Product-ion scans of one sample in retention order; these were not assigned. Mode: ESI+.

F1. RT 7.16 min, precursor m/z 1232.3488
Peak m/z;rel_int
1232.3401;25
713.1356;5
617.1723;17
616.1703;55
615.1653;100
613.1826;7
598.1578;5
597.1518;7
572.1771;11
571.1729;20
284.1249;6
226.1513;7
188.0929;10
120.0797;7

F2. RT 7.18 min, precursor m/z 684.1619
Peak m/z;rel_int
658.1678;23
657.1710;67
656.1644;90
639.1591;22
638.1550;50
626.1581;17
622.0215;44
595.1682;46
594.1673;62
579.1420;18
522.1393;41
521.1380;100
499.1492;23
498.1582;24

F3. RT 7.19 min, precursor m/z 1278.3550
Peak m/z;rel_int
1234.3666;8
1233.3533;17
1232.3435;35
1231.3496;45
1213.3367;6
617.1767;16
616.1703;60
615.1661;100
614.1671;6
572.1824;10
571.1788;16
470.2307;6
244.0890;7
120.0810;6

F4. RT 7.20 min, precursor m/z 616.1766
Peak m/z;rel_int
616.1762;100
614.1786;6
559.1664;3
558.1649;14
557.1629;46
556.1691;1
555.1663;2
499.1508;1
498.1485;3

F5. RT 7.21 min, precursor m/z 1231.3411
Peak m/z;rel_int
1231.3427;44
1229.3511;6
1214.3275;4
618.1705;6
617.1771;14
616.1709;59
615.1682;100
614.1703;4
613.1697;9
597.1556;5
572.1810;7
571.1797;22
499.1475;3
498.1503;4

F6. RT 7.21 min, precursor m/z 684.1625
Peak m/z;rel_int
657.1662;85
656.1636;100
638.1568;72
622.0309;38
616.1815;34
612.1920;24
596.1675;21
595.1682;35
594.1682;76
579.1412;28
522.1518;31
522.1274;50
521.1374;97
144.0775;22

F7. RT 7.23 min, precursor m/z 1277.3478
Peak m/z;rel_int
1233.3458;13
1232.3433;43
1231.3396;60
1229.3409;8
618.1684;7
617.1716;28
616.1701;54
615.1663;100
613.1730;7
597.1586;8
572.1800;9
571.1792;19
498.1431;7
120.0787;7

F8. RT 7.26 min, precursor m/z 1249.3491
Peak m/z;rel_int
1233.3569;17
1232.3519;25
1231.3539;37
1230.3496;9
1229.3599;8
618.1891;8
617.1804;24
616.1712;100
615.1644;69
614.1734;8
613.1728;12
571.1769;13
188.0937;21
120.0801;10

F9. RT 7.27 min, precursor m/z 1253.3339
Peak m/z;rel_int
1253.3414;23
1233.3359;25
1232.3530;43
1231.3470;29
618.1732;13
617.1749;53
616.1736;100
615.1663;75
571.1795;11
199.1140;10
159.0941;20
152.0724;10
129.1007;11
120.0843;11

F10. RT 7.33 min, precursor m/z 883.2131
Peak m/z;rel_int
824.0041;32
823.5002;36
769.3692;31
717.4456;35
716.4463;47
616.1764;59
231.1058;36
199.1063;31
199.0732;33
159.0897;100
157.0931;32
136.0766;59
129.1011;95
120.0799;100

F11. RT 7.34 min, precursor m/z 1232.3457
Peak m/z;rel_int
1232.3462;39
1201.2139;7
618.1868;8
617.1777;19
616.1741;87
615.1646;100
613.1679;10
572.1866;15
571.1707;24
498.1411;7
188.0928;11
129.0989;8
120.0802;13
110.0716;7

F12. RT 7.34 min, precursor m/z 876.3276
Peak m/z;rel_int
617.1831;35
616.1704;40
538.2219;28
270.1435;36
209.1042;28
201.1224;30
197.1282;35
188.0923;71
159.0874;49
153.1025;27
136.0764;43
129.1016;100
120.0810;54
110.0722;48

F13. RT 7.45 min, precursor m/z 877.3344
Peak m/z;rel_int
616.1688;33
525.2880;34
286.1338;35
228.1391;28
215.1367;38
212.1039;28
209.1034;31
188.0909;83
173.1276;49
136.0734;43
129.1025;100
120.0804;63
110.0725;36
104.0501;29

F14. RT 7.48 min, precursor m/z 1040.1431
Peak m/z;rel_int
1021.5625;41
1020.5611;53
907.4779;39
616.1804;34
522.1332;40
258.1127;59
200.0998;37
188.0916;54
187.1049;36
136.0760;100
129.1026;94
129.0642;36
120.0804;79
110.0699;56

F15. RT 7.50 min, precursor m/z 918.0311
Peak m/z;rel_int
454.2321;30
326.1702;41
315.1288;30
284.1957;31
258.1101;30
244.0922;39
242.1492;34
221.1254;27
183.1493;46
171.1142;31
136.0744;100
129.1024;73
120.0794;71
110.0724;40

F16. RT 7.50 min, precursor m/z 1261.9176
Peak m/z;rel_int
1091.6057;66
1021.5645;43
1020.5704;78
908.4955;44
907.4857;71
795.4057;55
794.3976;60
631.3386;43
454.2252;67
343.1909;48
326.1688;100
317.2186;45
204.1324;48
183.1452;57

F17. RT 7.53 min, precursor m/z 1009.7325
Peak m/z;rel_int
795.3999;32
794.4048;66
454.2296;28
355.2342;30
326.1677;48
315.1262;52
249.1232;29
244.0949;31
204.1330;37
183.1508;29
157.1336;33
136.0760;69
129.1029;64
120.0815;100

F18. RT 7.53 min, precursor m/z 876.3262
Peak m/z;rel_int
627.3265;25
622.0369;29
598.3193;36
350.1407;25
298.1310;26
223.1542;40
209.0550;26
201.1222;27
188.0925;35
160.0936;25
136.0774;47
129.1026;100
120.0800;71
110.0713;27

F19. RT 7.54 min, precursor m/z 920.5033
Peak m/z;rel_int
795.4124;31
794.3990;41
315.1310;57
314.1172;36
284.1975;40
265.1190;25
244.0939;34
204.1331;36
171.1116;25
157.1328;30
143.1176;32
136.0757;100
129.1018;47
120.0795;74

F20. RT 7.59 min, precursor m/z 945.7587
Peak m/z;rel_int
824.0178;27
794.4036;39
701.8503;32
326.1663;29
315.1281;41
284.1892;35
242.1498;33
204.1297;41
185.1623;27
185.0944;27
142.0695;27
136.0779;69
129.1022;100
120.0810;50

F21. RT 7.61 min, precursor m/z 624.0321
Peak m/z;rel_int
624.0297;3
622.0289;100
558.0167;5
540.0048;14
477.9882;7
475.9899;4
455.9875;3
415.9711;2
413.9745;3
393.9710;4

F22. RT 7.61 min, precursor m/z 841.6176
Peak m/z;rel_int
525.2620;40
357.1758;45
326.1705;43
284.1952;44
242.1518;39
216.1337;47
204.1306;46
199.1806;44
185.1284;56
137.0803;41
136.0760;92
129.1021;100
120.0804;86
110.0720;53

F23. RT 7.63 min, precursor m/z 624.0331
Peak m/z;rel_int
624.0326;2
622.0286;100
558.0142;6
541.0052;3
540.0050;15
477.9875;6
475.9922;3
455.9878;3
415.9739;3
413.9783;3
393.9673;4
331.9539;2

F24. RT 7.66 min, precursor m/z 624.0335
Peak m/z;rel_int
624.0309;3
622.0295;100
558.0156;5
541.0103;2
540.0052;14
477.9886;6
475.9913;4
455.9872;3
413.9730;2
393.9706;4
351.9598;2

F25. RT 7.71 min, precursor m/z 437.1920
Peak m/z;rel_int
437.1899;100
389.8403;7
353.1907;10
335.0977;7
312.0184;7
306.2379;7
303.1235;16
272.9364;8
261.8945;8
195.0325;7
158.9393;7
140.9950;7
133.9279;7
131.0029;7

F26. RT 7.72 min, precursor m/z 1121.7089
Peak m/z;rel_int
1091.5988;56
1020.5726;45
907.4867;75
794.3993;62
454.2301;51
326.1707;100
315.1259;43
314.1158;44
284.1936;39
244.0897;56
183.1485;56
136.0761;60
129.1024;38
120.0815;77

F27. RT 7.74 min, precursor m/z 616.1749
Peak m/z;rel_int
616.1752;100
614.1755;7
598.1553;1
559.1603;4
558.1650;20
557.1622;51
556.1716;2
555.1673;4
543.1437;2
499.1534;2
498.1477;5
177.1130;1
133.0866;2

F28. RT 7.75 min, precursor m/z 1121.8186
Peak m/z;rel_int
1020.5707;62
907.4952;50
795.4085;54
794.4050;76
741.3221;48
631.3374;70
525.2611;47
326.1683;100
315.1303;61
314.1151;49
204.1333;81
183.1483;49
136.0763;97
120.0808;54

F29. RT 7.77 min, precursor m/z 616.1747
Peak m/z;rel_int
616.1750;100
614.1801;7
601.1459;1
559.1655;6
558.1633;22
557.1624;46
556.1666;2
555.1669;3
544.1503;2
499.1522;2
498.1502;5
497.1343;1
496.1613;1

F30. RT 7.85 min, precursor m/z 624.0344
Peak m/z;rel_int
624.0350;3
622.0286;100
558.0178;5
541.0054;2
540.0059;14
477.9896;6
475.9917;4
455.9871;4
415.9721;3
413.9765;2
393.9701;4
331.9549;2

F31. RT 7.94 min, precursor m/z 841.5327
Peak m/z;rel_int
795.4183;27
326.1779;31
315.1265;27
244.0907;37
215.1403;27
201.1254;27
187.1134;28
185.1592;28
157.1331;45
136.0752;64
129.1008;100
120.0820;58
110.0707;37
104.0522;28

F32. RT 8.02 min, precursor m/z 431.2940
Peak m/z;rel_int
431.2969;100
365.0018;6
362.1030;6
350.9911;5
341.1609;5
309.0129;6
266.3092;6
242.9203;6
240.1089;5
200.0027;6
181.0591;6
177.0274;7
119.0888;8
101.0614;6

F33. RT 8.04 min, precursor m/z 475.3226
Peak m/z;rel_int
475.3201;100
401.0038;4
348.8354;4
336.8120;4
335.2578;6
314.9641;5
294.9004;4
282.8021;4
261.1187;4
245.8759;4
159.1199;5
130.0478;4
107.0887;4
96.0922;4

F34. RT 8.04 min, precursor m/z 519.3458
Peak m/z;rel_int
519.3473;100
454.4231;3
339.9091;3
330.9391;3
328.8317;3
258.1031;3
218.1302;3
185.0792;3
184.0733;38
166.0945;3
137.0574;3
124.9989;4
105.1064;3
104.1075;10

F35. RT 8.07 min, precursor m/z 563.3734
Peak m/z;rel_int
563.3744;100
561.3881;5
482.7761;4
476.4128;4
405.2193;4
340.7532;4
333.8163;4
233.0739;5
188.0978;6
188.0612;4
187.1943;4
152.0598;3
137.0644;3
132.0412;4

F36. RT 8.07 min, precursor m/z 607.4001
Peak m/z;rel_int
607.4019;100
605.8362;8
604.3400;6
587.8608;7
570.1758;8
267.0533;6
244.2962;7
241.1151;7
240.8433;7
210.1120;6
183.0649;7
166.0933;19
135.0494;6
133.0872;8

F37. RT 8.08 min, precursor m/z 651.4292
Peak m/z;rel_int
651.4271;100
635.0114;9
614.1769;30
437.1756;10
419.2239;8
349.1885;8
292.1385;12
249.1258;9
226.1513;9
199.1282;8
188.1131;16
168.1054;8
166.0891;9
133.0899;12

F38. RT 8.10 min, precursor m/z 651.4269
Peak m/z;rel_int
651.4252;100
562.7961;11
494.8057;11
472.4077;10
459.9167;11
385.0765;11
251.1151;11
235.7834;12
218.0920;11
177.1156;14
166.0909;12
146.0933;19
124.0841;19
102.0662;28

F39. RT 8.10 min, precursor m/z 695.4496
Peak m/z;rel_int
695.4540;100
664.3915;17
616.1723;21
616.0922;16
571.7073;16
549.8220;18
514.3588;21
512.9515;16
481.2557;17
437.1860;18
397.2030;24
393.2070;17
213.0852;22
129.1024;34

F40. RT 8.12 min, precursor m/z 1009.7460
Peak m/z;rel_int
997.0681;42
454.2329;54
330.1346;44
326.1706;86
315.1264;68
314.1203;53
298.2095;42
262.1194;46
244.0914;59
242.1491;58
136.0748;63
129.1013;100
120.0802;97
102.0548;57

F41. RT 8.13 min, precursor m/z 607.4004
Peak m/z;rel_int
607.4015;100
535.2849;12
507.7587;12
504.2444;11
482.9294;14
384.2335;12
370.1722;12
341.8530;12
249.1228;13
214.9119;12
183.1108;13
168.1052;17
133.0890;16
124.0826;13

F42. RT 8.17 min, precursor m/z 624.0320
Peak m/z;rel_int
624.0333;3
622.0288;100
558.0154;4
540.0054;13
477.9874;6
475.9936;3
455.9868;2
413.9752;2
393.9705;3

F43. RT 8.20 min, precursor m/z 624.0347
Peak m/z;rel_int
624.0298;3
622.0290;100
558.0154;5
540.0054;13
477.9887;5
475.9923;3
455.9863;3
393.9687;2

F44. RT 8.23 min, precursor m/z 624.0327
Peak m/z;rel_int
624.0323;3
622.0287;100
558.0166;4
540.0046;12
477.9890;5
475.9905;3
455.9878;3
393.9692;3

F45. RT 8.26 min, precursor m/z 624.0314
Peak m/z;rel_int
624.0298;3
622.0285;100
558.0146;4
541.0059;2
540.0042;14
477.9884;6
475.9936;2
455.9854;2
415.9705;2
413.9765;2
393.9685;3

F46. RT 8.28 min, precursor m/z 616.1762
Peak m/z;rel_int
616.1757;100
614.1825;9
559.1702;4
558.1630;27
557.1643;46
555.1662;5
498.1479;5
422.1836;2
262.1295;3
232.1183;3
161.0406;2
133.0852;3
123.0566;2
102.0688;4

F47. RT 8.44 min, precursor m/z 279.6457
Peak m/z;rel_int
240.0981;13
210.9651;16
198.9702;13
192.9561;21
184.0730;100
180.9563;28
163.0140;14
162.9448;37
136.9314;60
124.9998;23
118.9200;27
112.9909;40
109.0994;14
104.1079;40

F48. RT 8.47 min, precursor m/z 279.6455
Peak m/z;rel_int
210.9662;33
184.0721;87
180.9561;57
166.0639;26
162.9463;45
157.8916;22
156.8900;33
154.9454;25
144.9307;21
136.9310;100
124.9994;38
118.9230;52
112.9927;29
104.1081;62

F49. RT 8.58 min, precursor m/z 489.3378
Peak m/z;rel_int
489.3372;100
450.0385;4
392.3511;4
385.0374;5
361.0394;5
331.0043;5
321.1183;4
319.1806;5
311.2567;7
225.7587;4
210.1161;5
204.0135;5
177.0194;5
140.9382;4

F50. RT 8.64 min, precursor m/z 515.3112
Peak m/z;rel_int
515.3104;6
485.7780;4
479.3314;6
478.3271;14
460.2483;8
459.2463;100
449.1921;6
314.2752;3
313.2719;24
184.0715;7
180.9570;3
162.9460;8
146.9815;21
104.1077;39

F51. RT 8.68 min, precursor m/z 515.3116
Peak m/z;rel_int
486.2758;5
485.7742;6
479.3362;6
478.3299;15
460.2511;10
459.2463;100
415.2211;5
313.2720;36
236.9796;5
184.0733;8
180.9574;4
162.9468;7
146.9813;24
104.1077;63

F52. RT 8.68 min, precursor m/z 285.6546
Peak m/z;rel_int
212.9877;15
210.9655;21
198.9643;22
192.9539;36
184.0742;100
180.9560;36
166.0583;21
162.9444;41
154.9397;17
139.0334;17
136.9304;57
125.0007;24
118.9208;23
104.1073;51

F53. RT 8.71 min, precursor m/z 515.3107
Peak m/z;rel_int
515.3147;5
486.2789;5
478.3284;9
478.2594;9
460.2527;5
459.2449;100
314.2782;6
313.2702;27
240.1012;6
184.0700;10
180.9576;8
162.9489;7
146.9820;19
104.1083;35

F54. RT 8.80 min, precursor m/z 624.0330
Peak m/z;rel_int
624.0294;3
622.0281;100
558.0145;4
540.0034;14
477.9892;5
475.9926;3
455.9848;4
415.9723;2
413.9744;2
393.9703;4
351.9595;2

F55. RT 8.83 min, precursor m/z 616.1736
Peak m/z;rel_int
616.1734;100
558.1570;14
557.1588;40
555.1439;10
539.9955;11
457.2063;14
424.1978;13
285.1497;10
266.2818;10
209.1105;9
177.1129;10
172.8473;9
146.0905;14
133.0838;9

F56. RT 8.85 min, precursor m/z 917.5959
Peak m/z;rel_int
481.3062;27
480.3041;68
462.2956;41
438.2938;75
339.2857;100
308.2971;39
244.0922;31
216.1389;24
184.0705;26
159.0890;25
136.0731;50
129.1015;36
120.0806;42
110.0744;30

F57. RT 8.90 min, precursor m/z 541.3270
Peak m/z;rel_int
511.7853;5
505.3465;7
504.3369;14
486.2713;14
485.2625;100
475.2140;12
441.2337;5
339.2858;28
184.0706;13
177.1175;5
162.9457;5
146.9820;28
105.1098;5
104.1071;45

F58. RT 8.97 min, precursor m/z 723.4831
Peak m/z;rel_int
723.4885;100
622.0350;8
616.3640;7
560.3203;7
498.2070;7
487.8885;6
332.1133;8
210.1104;6
184.0681;9
166.0919;7
133.0848;9
129.1032;11
120.0833;7
102.0943;6

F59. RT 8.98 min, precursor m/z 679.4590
Peak m/z;rel_int
679.4588;100
623.8375;5
622.0225;5
559.2043;4
544.9237;4
475.2496;4
471.7418;5
426.6732;5
398.8389;4
302.9208;6
178.1171;5
165.0767;5
157.0331;4
115.0428;4

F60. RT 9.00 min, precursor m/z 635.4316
Peak m/z;rel_int
635.4309;100
477.4996;3
475.2072;3
455.1887;3
359.7888;3
207.7859;3
161.0007;3
146.1022;3
144.0760;4
133.0880;4
131.0552;3
124.0787;3
110.0665;4
102.0722;3

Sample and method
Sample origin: Homo sapiens
MS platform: maXis
Preparation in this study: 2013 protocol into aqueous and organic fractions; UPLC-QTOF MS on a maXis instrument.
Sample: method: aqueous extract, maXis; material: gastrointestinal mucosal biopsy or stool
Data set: Human dataset
